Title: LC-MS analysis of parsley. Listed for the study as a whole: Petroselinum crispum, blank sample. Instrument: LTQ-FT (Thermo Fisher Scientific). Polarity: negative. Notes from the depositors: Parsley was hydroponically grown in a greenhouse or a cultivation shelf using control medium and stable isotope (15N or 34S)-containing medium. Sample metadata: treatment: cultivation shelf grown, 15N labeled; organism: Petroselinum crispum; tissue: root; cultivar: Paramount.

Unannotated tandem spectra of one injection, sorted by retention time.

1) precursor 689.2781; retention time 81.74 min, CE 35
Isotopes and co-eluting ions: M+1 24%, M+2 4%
1) 341.1953 8
2) 359.2120 100
3) 446.5217 4
4) 447.3226 12
5) 600.7368 2
6) 601.4372 97
7) 602.4274 4
8) 642.8501 6
9) 645.4728 22
10) 670.6050 3

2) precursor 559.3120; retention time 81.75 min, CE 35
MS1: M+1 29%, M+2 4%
1) 253.0935 5
2) 254.1848 5
3) 277.2017 25
4) 278.2789 46
5) 452.4980 5
6) 472.4637 5
7) 513.1724 9
8) 514.2740 100
9) 522.3526 6
10) 524.2029 5

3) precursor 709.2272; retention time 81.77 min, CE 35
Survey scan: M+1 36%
1) 279.2284 2
2) 471.2820 100
3) 472.2490 79
4) 501.1657 5
5) 515.0895 76
6) 516.1990 59
7) 665.3577 2
8) 666.7522 3

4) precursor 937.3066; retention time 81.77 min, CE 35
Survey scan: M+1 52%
1) 661.3011 8
2) 662.4068 3
3) 799.3412 100
4) 800.4205 54

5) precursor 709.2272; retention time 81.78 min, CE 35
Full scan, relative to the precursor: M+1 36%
1) 281.2435 22
2) 381.2957 16
3) 471.2909 47
4) 472.3862 100
5) 473.2836 84
6) 515.4926 99
7) 516.4767 73
8) 517.3354 62
9) 540.9998 15
10) 580.7126 18

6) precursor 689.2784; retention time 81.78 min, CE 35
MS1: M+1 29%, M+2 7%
1) 341.0242 12
2) 359.2334 100
3) 523.5350 3
4) 601.3550 91
5) 635.1585 2
6) 642.8823 4
7) 645.5029 17
8) 668.0521 2

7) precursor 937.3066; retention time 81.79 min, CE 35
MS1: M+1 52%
1) 661.3585 2
2) 662.5500 3
3) 663.4075 6
4) 799.4469 15
5) 800.4086 100
6) 801.4590 73

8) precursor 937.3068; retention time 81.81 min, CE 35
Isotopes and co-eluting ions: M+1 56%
1) 661.4914 3
2) 662.3465 7
3) 663.3214 7
4) 799.3909 25
5) 800.3750 100
6) 801.3665 57

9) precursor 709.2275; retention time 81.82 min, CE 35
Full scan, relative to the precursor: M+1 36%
1) 229.1438 5
2) 248.7513 7
3) 471.1353 27
4) 472.2851 100
5) 473.2753 41
6) 515.0831 21
7) 516.1614 68
8) 517.2159 56
9) 667.7376 8
10) 687.8923 5

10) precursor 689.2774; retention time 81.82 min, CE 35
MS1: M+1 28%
1) 341.1572 6
2) 359.2009 98
3) 360.2347 3
4) 447.2595 7
5) 523.4519 5
6) 600.8591 12
7) 601.5114 100
8) 642.9188 6
9) 645.2715 17
10) 655.4406 4

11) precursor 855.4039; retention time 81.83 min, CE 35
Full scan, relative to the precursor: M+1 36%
1) 524.3614 29
2) 525.5107 11
3) 758.4249 10
4) 776.7995 13
5) 786.3759 19
6) 808.5866 100
7) 809.5008 64
8) 810.8220 16
9) 811.9366 11
10) 818.6727 11

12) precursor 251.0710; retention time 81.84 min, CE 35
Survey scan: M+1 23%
1) 124.9621 11
2) 178.0546 11
3) 205.1851 8
4) 207.0396 100
5) 208.0072 8
6) 209.1999 20
7) 222.1519 8
8) 223.1249 87
9) 233.1782 23
10) 235.1940 9

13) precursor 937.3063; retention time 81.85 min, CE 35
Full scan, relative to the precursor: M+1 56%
1) 661.4806 4
2) 662.3452 13
3) 663.2599 13
4) 799.6432 17
5) 800.3834 63
6) 801.4479 100

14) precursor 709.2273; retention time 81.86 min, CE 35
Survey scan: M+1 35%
1) 279.2571 38
2) 471.3132 44
3) 472.2269 100
4) 473.2566 79
5) 515.6677 50
6) 516.4745 78
7) 517.2896 88
8) 692.6628 33
9) 693.4549 10
10) 694.3069 13

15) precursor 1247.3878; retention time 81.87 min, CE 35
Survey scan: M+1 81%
1) 769.4137 7
2) 771.3328 12
3) 787.4784 9
4) 935.2693 100
5) 989.1765 16
6) 1055.3805 13
7) 1083.2935 31
8) 1099.3168 38
9) 1109.3047 34
10) 1127.2048 89

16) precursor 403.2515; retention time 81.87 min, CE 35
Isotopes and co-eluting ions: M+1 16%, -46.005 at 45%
1) 148.0102 6
2) 273.1556 75
3) 305.1691 5
4) 339.3033 100
5) 357.2428 79
6) 359.2737 73
7) 367.1509 9
8) 375.4633 5
9) 385.2571 62
10) 387.3351 16

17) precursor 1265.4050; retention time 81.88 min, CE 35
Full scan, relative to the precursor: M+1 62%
1) 797.3508 12
2) 935.4700 7
3) 989.4464 9
4) 1070.9780 6
5) 1100.1775 10
6) 1127.3541 100
7) 1145.0865 37
8) 1221.4648 6
9) 1226.7745 10
10) 1250.4724 7

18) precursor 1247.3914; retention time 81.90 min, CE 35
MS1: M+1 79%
1) 771.3251 6
2) 815.0958 15
3) 917.2784 6
4) 935.3723 100
5) 963.2520 7
6) 1055.2534 12
7) 1083.3618 28
8) 1099.4773 19
9) 1109.3768 7
10) 1127.3701 49

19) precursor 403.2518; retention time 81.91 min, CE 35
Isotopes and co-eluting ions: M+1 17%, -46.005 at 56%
1) 273.1491 44
2) 315.1652 6
3) 339.3241 71
4) 357.1474 100
5) 359.2172 73
6) 367.2883 6
7) 375.3042 6
8) 384.3216 5
9) 385.4041 27
10) 387.3966 19

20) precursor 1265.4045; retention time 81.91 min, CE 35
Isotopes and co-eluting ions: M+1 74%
1) 771.4359 16
2) 789.4265 11
3) 797.1927 20
4) 989.3792 30
5) 1101.3157 26
6) 1126.7914 38
7) 1127.6014 100
8) 1145.3649 22
9) 1221.4075 12
10) 1246.1932 14

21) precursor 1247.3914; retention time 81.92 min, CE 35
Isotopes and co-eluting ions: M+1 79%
1) 935.2522 100
2) 936.3782 55
3) 1083.3185 24
4) 1084.2571 11
5) 1099.3668 17
6) 1100.4170 13
7) 1109.3400 43
8) 1110.3312 11
9) 1127.2175 54
10) 1128.1802 30

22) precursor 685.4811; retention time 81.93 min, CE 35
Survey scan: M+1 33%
1) 255.2885 100
2) 307.3153 20
3) 423.3530 15
4) 502.9280 11
5) 617.3544 17
6) 623.9681 15
7) 625.7336 19
8) 638.1321 12
9) 641.4630 14
10) 667.3205 25

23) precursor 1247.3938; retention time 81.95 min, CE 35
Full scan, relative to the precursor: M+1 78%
1) 771.2668 13
2) 815.1420 9
3) 935.2976 100
4) 963.1809 12
5) 989.0135 8
6) 1055.0568 9
7) 1083.3842 32
8) 1099.4707 10
9) 1109.2855 20
10) 1127.1449 51

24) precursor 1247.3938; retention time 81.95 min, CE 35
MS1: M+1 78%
1) 935.2825 100
2) 936.3107 51
3) 989.2865 17
4) 1055.2098 12
5) 1083.3146 29
6) 1084.2917 13
7) 1099.2980 12
8) 1109.2920 55
9) 1127.2068 73
10) 1128.3505 34

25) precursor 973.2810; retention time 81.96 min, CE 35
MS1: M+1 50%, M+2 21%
1) 359.3965 28
2) 489.1982 23
3) 581.3008 65
4) 661.3655 100
5) 662.5283 71
6) 715.5347 28
7) 842.5164 60
8) 854.1174 26
9) 954.4520 24
10) 959.2607 43

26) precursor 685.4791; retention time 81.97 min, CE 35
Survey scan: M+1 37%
1) 255.3067 22
2) 279.2635 100
3) 345.3035 2
4) 423.4640 9
5) 637.3830 3
6) 639.1030 3
7) 649.5922 4
8) 667.3763 2

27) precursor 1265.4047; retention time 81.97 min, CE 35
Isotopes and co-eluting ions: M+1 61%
1) 815.4619 8
2) 953.5229 13
3) 989.3667 15
4) 1083.4583 7
5) 1101.1257 6
6) 1126.6941 23
7) 1127.3550 100
8) 1144.4009 6
9) 1145.3340 22
10) 1221.5400 10

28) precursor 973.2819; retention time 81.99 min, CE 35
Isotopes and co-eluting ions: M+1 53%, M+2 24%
1) 553.5207 62
2) 662.1326 30
3) 698.9941 33
4) 842.6545 30
5) 843.5909 62
6) 853.3448 100
7) 888.8259 42
8) 901.4882 45
9) 929.1627 28
10) 954.4151 42

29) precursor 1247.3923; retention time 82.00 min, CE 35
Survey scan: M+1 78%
1) 771.4630 9
2) 935.2991 100
3) 936.4700 39
4) 1083.3179 16
5) 1084.3721 10
6) 1099.4509 8
7) 1109.2888 26
8) 1110.3571 13
9) 1127.2778 36
10) 1128.2705 18

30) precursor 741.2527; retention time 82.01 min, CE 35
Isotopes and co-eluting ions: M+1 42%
1) 338.0524 19
2) 341.2729 27
3) 353.2843 42
4) 355.3458 20
5) 501.2231 100
6) 515.3743 17
7) 533.1776 25
8) 565.2331 78
9) 694.1443 18
10) 709.4037 29

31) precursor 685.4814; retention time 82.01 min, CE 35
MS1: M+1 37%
1) 255.3174 100
2) 342.8106 5
3) 505.4203 5
4) 565.2031 12
5) 597.1615 9
6) 639.6270 6
7) 641.4617 7
8) 649.0720 8
9) 653.4344 7
10) 678.6326 8

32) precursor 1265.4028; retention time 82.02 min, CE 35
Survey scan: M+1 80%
1) 797.3373 15
2) 815.2168 8
3) 816.2228 12
4) 989.2994 13
5) 1101.4186 20
6) 1102.1624 9
7) 1105.9543 17
8) 1127.3872 100
9) 1128.3881 47
10) 1145.2975 21

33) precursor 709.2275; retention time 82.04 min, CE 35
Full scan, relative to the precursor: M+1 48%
1) 431.4215 2
2) 471.3720 100
3) 483.4404 3
4) 515.1706 76
5) 613.3731 3
6) 664.6095 3
7) 665.3881 7
8) 673.2698 2
9) 686.6224 5
10) 691.4704 2

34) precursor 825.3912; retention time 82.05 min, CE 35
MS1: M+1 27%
1) 309.1860 25
2) 331.0886 12
3) 487.1699 16
4) 697.7699 13
5) 754.3415 18
6) 779.4654 100
7) 781.6968 11
8) 789.3918 31
9) 806.9291 50
10) 808.3079 33

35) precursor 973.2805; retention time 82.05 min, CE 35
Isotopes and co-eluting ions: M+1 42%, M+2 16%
1) 309.1978 100
2) 310.2445 53
3) 397.2230 28
4) 446.4339 25
5) 466.4370 46
6) 619.5616 28
7) 662.4638 84
8) 663.5506 52
9) 954.4772 31
10) 955.7767 52

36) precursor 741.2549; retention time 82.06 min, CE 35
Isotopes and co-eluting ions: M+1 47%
1) 341.1459 13
2) 355.2351 11
3) 501.3661 100
4) 515.3660 20
5) 533.3644 50
6) 565.2691 45
7) 681.1036 14
8) 695.0552 11
9) 697.2234 17
10) 709.1620 17

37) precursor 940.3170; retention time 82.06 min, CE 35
1) 663.5792 12
2) 664.3734 7
3) 800.2335 12
4) 801.3434 59
5) 802.4506 100
6) 819.9599 4

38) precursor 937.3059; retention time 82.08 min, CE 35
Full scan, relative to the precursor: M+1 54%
1) 661.3655 5
2) 799.2958 100

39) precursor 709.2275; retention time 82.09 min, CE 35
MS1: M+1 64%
1) 447.2729 4
2) 471.2917 100
3) 515.1089 78
4) 555.3611 3
5) 631.1295 5
6) 663.1028 10
7) 681.2245 8
8) 690.3149 4
9) 691.2348 11
10) 692.7708 7

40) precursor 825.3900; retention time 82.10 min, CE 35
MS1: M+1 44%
1) 309.1807 53
2) 728.7914 25
3) 757.1894 30
4) 779.2448 100
5) 779.9030 28
6) 781.5483 32
7) 788.5543 28
8) 806.7144 27
9) 807.4981 24
10) 811.4362 43

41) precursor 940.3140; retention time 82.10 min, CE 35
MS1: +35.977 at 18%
1) 776.3223 3
2) 799.1254 3
3) 800.3934 23
4) 801.3970 65
5) 802.3588 100

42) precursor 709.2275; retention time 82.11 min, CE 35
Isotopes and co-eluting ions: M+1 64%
1) 281.2608 33
2) 355.1884 95
3) 472.3429 32
4) 473.2234 35
5) 503.3744 51
6) 516.9706 47
7) 535.3393 100
8) 643.3234 34
9) 664.1873 33
10) 667.2797 49

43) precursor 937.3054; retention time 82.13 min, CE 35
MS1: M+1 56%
1) 661.2824 3
2) 799.3029 100

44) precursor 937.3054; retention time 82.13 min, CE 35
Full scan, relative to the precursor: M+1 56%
1) 661.4274 4
2) 799.3287 100
3) 800.2899 4

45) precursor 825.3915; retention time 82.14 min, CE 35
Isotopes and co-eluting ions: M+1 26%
1) 275.0338 45
2) 309.2919 49
3) 533.5706 46
4) 625.7170 46
5) 677.6863 38
6) 695.1792 100
7) 727.9976 52
8) 735.3395 41
9) 778.8276 96
10) 779.7667 77

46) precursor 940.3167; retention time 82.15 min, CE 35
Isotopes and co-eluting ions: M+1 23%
1) 664.0232 4
2) 799.4354 3
3) 800.5237 30
4) 801.3791 71
5) 802.3438 100
6) 896.6500 3

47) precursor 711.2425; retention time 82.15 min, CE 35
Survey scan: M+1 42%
1) 340.2875 25
2) 341.2844 29
3) 355.2177 44
4) 472.4163 16
5) 503.3871 36
6) 521.3122 28
7) 535.3807 100
8) 627.2239 19
9) 667.0614 20
10) 667.7318 17

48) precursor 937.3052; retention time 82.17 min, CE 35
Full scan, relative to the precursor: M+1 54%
1) 799.3097 100

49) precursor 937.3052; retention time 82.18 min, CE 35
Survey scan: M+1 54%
1) 661.3565 2
2) 799.3483 100
3) 800.3719 7

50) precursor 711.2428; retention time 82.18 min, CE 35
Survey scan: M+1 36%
1) 311.0682 15
2) 323.2227 13
3) 340.2330 15
4) 355.2345 53
5) 503.2715 47
6) 517.2569 24
7) 521.3404 32
8) 535.3616 100
9) 667.2936 71
10) 692.7587 22

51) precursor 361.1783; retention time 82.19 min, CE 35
1) 203.1779 3
2) 255.3107 3
3) 299.3067 100
4) 317.3162 2
5) 331.3113 30
6) 342.3447 10
7) 343.3659 8

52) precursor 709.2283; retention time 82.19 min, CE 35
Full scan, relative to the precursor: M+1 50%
1) 279.2926 5
2) 471.3553 100
3) 515.1296 72
4) 533.0016 8
5) 579.4987 10
6) 593.4771 7
7) 603.2315 7
8) 625.2653 14
9) 654.2961 5
10) 666.0526 7

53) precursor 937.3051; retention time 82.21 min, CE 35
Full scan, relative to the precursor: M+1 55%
1) 799.3154 100
2) 800.2946 3

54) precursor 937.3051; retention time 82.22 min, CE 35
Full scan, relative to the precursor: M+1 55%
1) 799.3876 13
2) 800.5121 69
3) 801.4135 100

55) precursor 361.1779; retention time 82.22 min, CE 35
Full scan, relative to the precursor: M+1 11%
1) 147.0312 2
2) 203.1321 2
3) 255.2948 2
4) 273.2181 2
5) 299.2064 100
6) 317.2900 2
7) 331.2949 40
8) 342.3365 12
9) 343.3507 9

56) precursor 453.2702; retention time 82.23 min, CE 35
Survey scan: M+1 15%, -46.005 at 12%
1) 407.3454 100
2) 435.2419 10

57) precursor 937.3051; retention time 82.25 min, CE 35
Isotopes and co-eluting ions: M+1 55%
1) 799.4999 26
2) 800.3395 100
3) 801.3210 27

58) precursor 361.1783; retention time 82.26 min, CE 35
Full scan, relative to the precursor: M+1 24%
1) 203.0635 3
2) 255.2474 3
3) 273.1569 3
4) 299.2228 100
5) 331.1525 42
6) 342.3661 10
7) 343.2765 8

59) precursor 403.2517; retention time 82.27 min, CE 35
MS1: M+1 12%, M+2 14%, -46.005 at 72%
1) 205.1282 4
2) 273.2734 7
3) 274.3179 4
4) 329.3184 4
5) 339.3484 79
6) 357.2898 100
7) 359.3526 37
8) 375.3020 5
9) 384.8481 18
10) 387.3938 24

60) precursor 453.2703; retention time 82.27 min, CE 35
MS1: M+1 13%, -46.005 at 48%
1) 255.3121 36
2) 407.3570 100
3) 435.1165 9

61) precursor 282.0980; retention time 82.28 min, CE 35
1) 236.1167 3
2) 238.1147 100
3) 264.1354 52
4) 266.1984 4

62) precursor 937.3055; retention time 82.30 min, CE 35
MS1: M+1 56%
1) 488.1405 2
2) 607.2922 5
3) 608.1903 6
4) 609.4000 3
5) 625.3505 3
6) 626.3205 3
7) 799.4590 23
8) 800.3549 100
9) 801.3311 79

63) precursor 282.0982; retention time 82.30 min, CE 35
1) 210.1186 3
2) 236.1939 3
3) 238.2230 100
4) 264.1716 67
5) 266.1652 3

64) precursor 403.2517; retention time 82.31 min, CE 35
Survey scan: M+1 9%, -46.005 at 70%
1) 273.2596 10
2) 289.2607 7
3) 339.3131 63
4) 341.3158 8
5) 357.2386 100
6) 359.3053 42
7) 371.9401 7
8) 384.8655 15
9) 385.4730 40
10) 387.3778 26

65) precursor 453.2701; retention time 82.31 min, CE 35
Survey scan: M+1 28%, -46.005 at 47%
1) 407.4304 100
2) 435.1564 5

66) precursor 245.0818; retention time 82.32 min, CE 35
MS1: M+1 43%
1) 160.0231 55
2) 160.9881 100
3) 181.0792 16
4) 188.0607 45
5) 198.1473 17
6) 201.2004 22
7) 203.1093 48
8) 209.0964 18
9) 227.1536 88
10) 230.0740 11

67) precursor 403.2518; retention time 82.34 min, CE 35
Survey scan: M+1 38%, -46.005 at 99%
1) 203.1908 6
2) 273.2455 7
3) 289.1491 5
4) 339.3325 88
5) 345.2146 6
6) 357.2575 100
7) 359.2558 52
8) 367.3737 9
9) 385.2702 48
10) 387.3384 49

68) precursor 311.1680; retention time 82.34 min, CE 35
1) 128.9976 50
2) 169.9544 7
3) 182.9998 90
4) 184.0453 100
5) 185.0961 9
6) 197.0002 7
7) 242.9389 5
8) 249.2031 18
9) 267.2885 26
10) 293.3372 83

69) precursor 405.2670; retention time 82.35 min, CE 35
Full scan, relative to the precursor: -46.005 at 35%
1) 285.3066 3
2) 301.2416 10
3) 341.3658 52
4) 343.2286 6
5) 358.7662 29
6) 359.3989 83
7) 361.1865 23
8) 385.1988 3
9) 387.3110 100
10) 389.1715 10

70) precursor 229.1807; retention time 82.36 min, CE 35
1) 126.8844 5
2) 153.0893 7
3) 167.1178 12
4) 169.0640 6
5) 171.1460 5
6) 183.1825 41
7) 184.9850 45
8) 209.0935 28
9) 211.0601 100
10) 213.1751 9

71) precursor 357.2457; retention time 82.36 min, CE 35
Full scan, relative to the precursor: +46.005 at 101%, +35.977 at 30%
1) 201.0942 3
2) 215.0423 3
3) 229.2426 4
4) 257.1566 5
5) 271.2657 5
6) 285.2985 6
7) 313.2080 5
8) 323.3401 13
9) 339.2955 100
10) 341.2206 10

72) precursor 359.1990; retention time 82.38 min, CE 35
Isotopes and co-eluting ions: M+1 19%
1) 231.1965 3
2) 233.1865 5
3) 273.1376 4
4) 287.2945 3
5) 315.2370 100
6) 341.2511 69
7) 343.3876 4

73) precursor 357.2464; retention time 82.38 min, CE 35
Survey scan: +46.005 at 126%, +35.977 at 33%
1) 229.1987 5
2) 243.2698 3
3) 257.0659 4
4) 271.1265 3
5) 285.2322 8
6) 297.2936 5
7) 313.3662 5
8) 323.2002 20
9) 339.3194 100
10) 341.3240 11

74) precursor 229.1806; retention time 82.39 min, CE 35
1) 153.0573 6
2) 155.0601 4
3) 167.0513 15
4) 169.1454 8
5) 174.0755 5
6) 183.1989 57
7) 185.1367 18
8) 209.1679 28
9) 211.0660 100
10) 212.8398 11

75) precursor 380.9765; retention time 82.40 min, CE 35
1) 118.9791 73
2) 169.0460 41
3) 230.9380 45
4) 282.0505 25
5) 302.2039 57
6) 336.6976 30
7) 337.3280 44
8) 362.2403 60
9) 363.3359 100
10) 365.8784 37

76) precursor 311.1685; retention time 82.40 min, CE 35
1) 129.0149 55
2) 182.9614 100
3) 183.9848 81
4) 195.0028 10
5) 197.0724 4
6) 239.2182 5
7) 247.2362 12
8) 249.1237 19
9) 267.2269 27
10) 293.2441 81

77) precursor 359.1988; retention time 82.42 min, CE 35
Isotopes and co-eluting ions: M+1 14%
1) 231.1486 3
2) 273.2146 4
3) 287.2458 3
4) 297.2885 2
5) 315.2312 100
6) 341.3322 47
7) 343.4064 3

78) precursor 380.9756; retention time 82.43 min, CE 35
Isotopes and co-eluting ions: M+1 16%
1) 118.9849 45
2) 168.9373 94
3) 231.0131 33
4) 312.1638 19
5) 336.2270 30
6) 337.3079 100
7) 339.3450 36
8) 360.9951 20
9) 363.1103 76
10) 366.2926 31

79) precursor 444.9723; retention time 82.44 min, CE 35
1) 317.1417 4
2) 381.0416 100
3) 388.4191 4
4) 427.2888 2

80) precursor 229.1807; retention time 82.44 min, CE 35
1) 156.9884 7
2) 167.1761 14
3) 169.1564 17
4) 184.9716 80
5) 193.1010 7
6) 197.0853 7
7) 199.1538 10
8) 201.2518 11
9) 209.1656 29
10) 210.9556 100

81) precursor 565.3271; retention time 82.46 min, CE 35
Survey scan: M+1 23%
1) 279.3333 2
2) 505.3221 100

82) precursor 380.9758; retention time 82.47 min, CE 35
1) 119.0139 70
2) 169.0510 38
3) 231.0168 80
4) 301.2084 17
5) 321.2090 22
6) 337.3271 34
7) 339.4052 30
8) 360.9353 20
9) 362.3412 43
10) 363.3101 100

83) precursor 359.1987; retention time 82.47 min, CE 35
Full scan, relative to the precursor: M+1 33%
1) 231.2542 4
2) 273.2932 3
3) 315.3177 100
4) 341.3187 38

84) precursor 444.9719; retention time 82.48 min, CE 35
1) 317.1307 4
2) 381.0920 100

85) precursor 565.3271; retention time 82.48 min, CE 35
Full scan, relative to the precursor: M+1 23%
1) 280.2524 2
2) 505.5820 28
3) 506.4428 100

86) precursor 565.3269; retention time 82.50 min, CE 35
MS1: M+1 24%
1) 505.3192 100

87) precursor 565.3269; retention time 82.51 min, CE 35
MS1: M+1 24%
1) 505.3295 22
2) 506.3555 100

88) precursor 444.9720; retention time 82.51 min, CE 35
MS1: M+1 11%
1) 317.1320 3
2) 381.1206 100

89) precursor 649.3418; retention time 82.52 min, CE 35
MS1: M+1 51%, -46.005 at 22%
1) 323.1112 7
2) 499.1366 3
3) 505.3841 31
4) 549.2884 4
5) 565.3582 8
6) 581.1334 4
7) 603.3729 100
8) 605.2661 49
9) 612.8919 3
10) 631.5016 10

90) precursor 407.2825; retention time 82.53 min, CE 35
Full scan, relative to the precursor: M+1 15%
1) 310.9714 3
2) 343.3834 7
3) 361.1552 3
4) 389.3472 100

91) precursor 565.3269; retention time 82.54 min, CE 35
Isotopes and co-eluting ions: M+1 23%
1) 505.3401 64
2) 506.3529 100

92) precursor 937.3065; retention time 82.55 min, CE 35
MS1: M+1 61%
1) 367.2341 4
2) 461.2811 5
3) 487.2240 12
4) 504.7129 4
5) 606.6567 3
6) 607.2742 34
7) 624.1079 10
8) 625.2773 10
9) 799.3170 100
10) 867.8769 5

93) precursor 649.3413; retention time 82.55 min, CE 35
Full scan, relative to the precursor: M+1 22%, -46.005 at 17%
1) 279.3091 4
2) 395.4276 4
3) 505.4636 35
4) 519.3569 3
5) 565.0101 10
6) 565.6570 5
7) 569.4471 3
8) 603.3442 100
9) 605.3224 54
10) 631.3748 6

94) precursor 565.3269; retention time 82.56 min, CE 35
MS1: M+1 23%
1) 505.3769 11
2) 506.4312 21
3) 507.3781 100
4) 521.3963 2
5) 549.3336 3

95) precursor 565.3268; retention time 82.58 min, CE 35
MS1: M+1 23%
1) 505.4177 16
2) 506.5202 42
3) 507.4241 100

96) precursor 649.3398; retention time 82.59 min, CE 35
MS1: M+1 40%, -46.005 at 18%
1) 279.3115 6
2) 433.3804 3
3) 505.3327 62
4) 553.3128 4
5) 565.1485 15
6) 603.3696 100
7) 605.3636 28
8) 612.9334 6
9) 617.2790 4
10) 630.7206 12

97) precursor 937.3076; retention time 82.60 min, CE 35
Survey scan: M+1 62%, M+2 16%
1) 461.1407 5
2) 487.2278 12
3) 505.3850 7
4) 607.1992 24
5) 624.1636 16
6) 625.3898 6
7) 799.4086 100
8) 817.5544 2
9) 867.7410 8
10) 921.9219 3

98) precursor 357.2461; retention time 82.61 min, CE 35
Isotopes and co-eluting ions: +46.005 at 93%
1) 229.2524 3
2) 257.1719 4
3) 271.2087 5
4) 285.3022 6
5) 297.2968 4
6) 299.2875 4
7) 313.2295 4
8) 323.3181 15
9) 339.3331 100
10) 341.2507 10

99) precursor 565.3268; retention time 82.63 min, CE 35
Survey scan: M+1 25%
1) 505.3890 10
2) 506.4032 37
3) 507.3594 100

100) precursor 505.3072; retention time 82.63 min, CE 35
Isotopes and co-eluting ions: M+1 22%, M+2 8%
1) 279.2613 100
